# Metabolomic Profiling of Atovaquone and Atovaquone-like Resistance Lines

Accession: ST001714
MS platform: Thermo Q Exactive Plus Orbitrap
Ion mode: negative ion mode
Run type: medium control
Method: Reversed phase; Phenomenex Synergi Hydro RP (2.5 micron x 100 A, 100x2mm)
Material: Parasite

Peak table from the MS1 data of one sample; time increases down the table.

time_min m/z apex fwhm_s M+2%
3.04 184.971 9.5e4 8 -
3.04 146.298 9.2e4 8 -
3.05 244.022 5.6e5 9 -
3.05 160.935 5.5e5 24 -
3.05 156.103 3.3e5 77 -
3.05 331.046 2.9e5 11 -
3.05 176.056 2.7e5 6 -
3.05 266.004 2.6e5 22 -
3.05 246.971 2.5e5 8 -
3.05 103.040 2.4e5 76 -
3.05 114.056 2.1e5 59 -
3.05 145.795 1.8e5 7 -
3.05 243.976 1.3e5 6 -
3.05 215.960 1.3e5 7 -
3.05 227.960 1.1e5 6 -
3.05 493.063 9.1e4 8 -
3.05 132.039 9.1e4 5 -
3.05 216.961 8.3e4 13 -
3.06 346.010 3.7e5 9 -
3.06 500.081 1.2e5 10 -
3.07 146.014 1.5e5 4 -
3.08 146.064 4.8e5 4 -
3.08 132.015 9.0e4 15 -
3.08 285.963 4.3e5 23 -
3.08 470.100 4.0e5 18 -
3.08 353.028 1.1e5 18 -
3.08 317.039 8.4e4 22 -
3.09 244.014 2.1e5 11 -
3.12 299.122 1.6e5 8 -
3.14 250.031 5.6e5 9 -
3.14 323.047 5.4e5 10 -
3.14 145.062 1.9e5 5 -
3.14 456.084 1.5e5 10 -
3.14 332.034 1.2e5 9 -
3.15 235.072 3.1e5 8 -
3.15 345.029 2.2e5 11 -
3.18 191.073 2.0e5 29 -
3.19 181.010 1.5e5 43 -
3.20 212.090 4.7e5 20 -
3.21 219.077 1.4e5 6 -
3.27 156.991 2.1e5 37 -
3.27 307.089 8.6e4 23 -
3.28 148.061 3.2e5 48 -
3.28 305.023 2.9e5 27 -
3.28 299.006 2.5e5 32 -
3.28 145.062 2.4e5 30 -
3.28 169.048 2.3e5 34 -
3.28 127.001 2.0e5 34 -
3.28 285.107 2.0e5 21 -
3.28 178.973 1.7e5 33 -
3.28 173.104 1.5e5 34 -
3.28 400.021 9.8e4 29 -
3.33 154.012 2.0e5 30 -
3.33 198.931 1.5e5 29 -
3.34 232.975 2.9e5 39 -
3.34 132.045 8.5e4 10 -
3.43 132.014 8.7e4 9 -
3.44 318.018 3.6e5 30 -
3.44 234.976 3.0e5 40 -
3.44 263.993 2.1e5 39 -
3.44 413.016 9.2e4 31 -
3.50 312.001 1.8e5 34 -
3.50 293.930 1.4e5 32 -
3.50 304.984 1.3e5 53 -
3.50 236.971 1.2e5 37 -
3.50 201.025 9.5e4 40 -
3.50 132.045 9.4e4 4 -
3.53 132.015 1.0e5 6 -
3.54 118.927 2.5e5 43 -
3.54 189.989 1.5e5 35 -
3.55 132.040 8.1e4 10 -
3.59 251.989 2.9e5 61 -
3.59 132.046 1.3e5 3 -
3.59 138.031 1.3e5 6 -
3.60 331.013 4.4e5 34 -
3.60 229.998 3.7e5 41 -
3.60 132.015 1.1e5 2 -
3.60 200.017 8.7e4 32 -
3.65 154.012 1.5e5 7 -
3.65 132.045 1.2e5 7 -
3.65 247.971 8.0e4 34 -
3.66 132.015 1.1e5 3 -
3.74 160.935 5.4e5 32 -
3.74 132.045 1.9e5 4 -
3.74 235.072 1.5e5 7 -
3.74 486.033 8.7e4 41 -
3.74 272.948 8.4e4 52 -
3.75 324.996 1.5e5 31 -
3.75 363.036 9.7e4 34 -
3.77 89.024 3.2e5 13 -
3.77 132.014 2.5e5 3 -
3.78 132.057 9.1e4 7 -
3.78 116.921 9.0e4 5 -
3.79 132.046 2.5e5 3 -
3.80 132.014 3.2e5 5 -
3.80 464.051 2.5e5 27 -
3.81 118.927 2.0e5 6 -
3.81 303.015 1.1e5 28 -
3.81 132.002 8.3e4 4 -
3.82 132.057 1.2e5 2 -
3.82 132.010 8.3e4 5 -
3.83 458.034 1.7e5 19 -
3.84 303.023 2.3e5 16 -
3.84 289.053 1.6e5 16 -
3.84 229.961 9.4e4 15 -
3.85 100.934 4.2e5 50 -
3.85 131.814 1.3e5 13 -
3.85 591.071 9.9e4 12 -
3.85 386.975 9.8e4 13 -
3.85 613.053 8.1e4 16 -
3.86 437.055 8.1e4 11 -
3.87 451.016 1.4e5 12 -
3.88 132.045 4.1e5 5 -
3.88 131.999 1.0e5 4 -
3.88 132.061 9.5e4 5 -
3.88 132.016 3.4e5 5 -
3.88 125.965 2.0e5 15 -
3.88 232.955 1.9e5 12 -
3.88 132.003 1.5e5 4 -
3.88 132.056 1.1e5 2 -
3.88 144.976 1.0e5 14 -
3.88 99.926 8.8e4 3 -
3.89 436.052 5.1e5 14 -
3.89 132.048 1.3e5 12 -
3.89 132.003 1.2e5 2 -
3.89 407.008 1.0e5 30 -
3.89 116.921 8.1e4 5 -
3.90 317.979 5.4e5 16 -
3.90 472.998 2.0e5 16 -
3.90 89.043 1.4e5 5 -
3.91 132.014 4.9e5 8 -
3.91 230.007 3.2e5 22 -
3.91 132.018 2.7e5 2 -
3.91 597.088 2.3e5 16 -
3.91 118.927 2.0e5 3 -
3.91 103.040 1.9e5 80 -
3.91 408.957 1.8e5 27 -
3.91 132.002 1.5e5 2 -
3.91 196.000 1.4e5 18 -
3.91 619.070 1.2e5 19 -
3.91 132.057 1.2e5 4 -
3.91 318.987 1.1e5 17 -
3.91 132.050 8.5e4 7 -
3.92 132.046 3.0e5 6 -
3.92 320.987 1.3e5 18 -
3.95 132.003 1.2e5 5 -
3.95 132.049 1.1e5 8 -
3.96 132.058 1.1e5 3 -
3.97 183.005 1.5e5 103 -
3.99 374.097 3.8e5 7 -
3.99 529.116 1.1e5 6 -
4.01 157.077 1.9e5 7 -
4.02 396.079 1.0e5 7 -
4.03 229.998 3.3e5 15 -
4.03 301.080 3.0e5 7 -
4.03 154.012 1.5e5 15 -
4.03 189.989 1.4e5 15 -
4.06 312.001 1.6e5 15 -
4.06 140.995 1.2e5 51 -
4.06 191.073 1.2e5 51 -
4.07 318.018 2.3e5 17 -
4.07 293.930 9.9e4 16 -
4.22 288.181 1.0e5 82 -
4.25 156.103 3.4e5 86 -
4.25 169.048 3.3e5 69 -
4.25 88.048 3.1e5 68 -
4.25 159.102 1.9e5 154 -
4.25 173.104 1.8e5 69 -
4.25 212.090 1.4e5 46 -
4.25 234.134 9.4e4 154 -
4.25 234.098 9.2e4 75 -
4.41 201.025 1.2e5 69 -
4.42 145.062 2.0e5 72 -
4.42 316.979 1.2e5 65 -
4.53 345.997 8.5e4 67 -
4.54 305.023 4.9e5 64 -
4.54 381.009 1.6e5 64 -
4.54 387.026 1.5e5 57 -
4.55 299.006 5.6e5 66 -
4.55 232.975 4.4e5 70 -
4.55 135.045 1.7e5 82 -
4.55 222.098 1.5e5 80 -
4.55 156.944 1.3e5 72 -
4.55 280.934 1.2e5 63 -
4.56 218.139 5.6e5 152 -
4.56 121.041 2.4e5 7 -
4.56 143.107 2.3e5 154 -
4.56 116.072 2.1e5 78 -
4.56 192.088 2.0e5 155 -
4.56 114.056 1.9e5 80 -
4.56 143.021 1.6e5 70 -
4.56 155.071 1.5e5 86 -
4.56 134.047 1.4e5 82 -
4.56 116.972 1.4e5 59 -
4.56 140.995 1.0e5 50 -
4.56 129.056 1.0e5 79 -
4.57 181.062 1.4e5 7 -
4.59 136.040 6.2e5 7 -
4.60 157.087 1.0e5 80 -
4.70 203.972 1.2e5 69 -
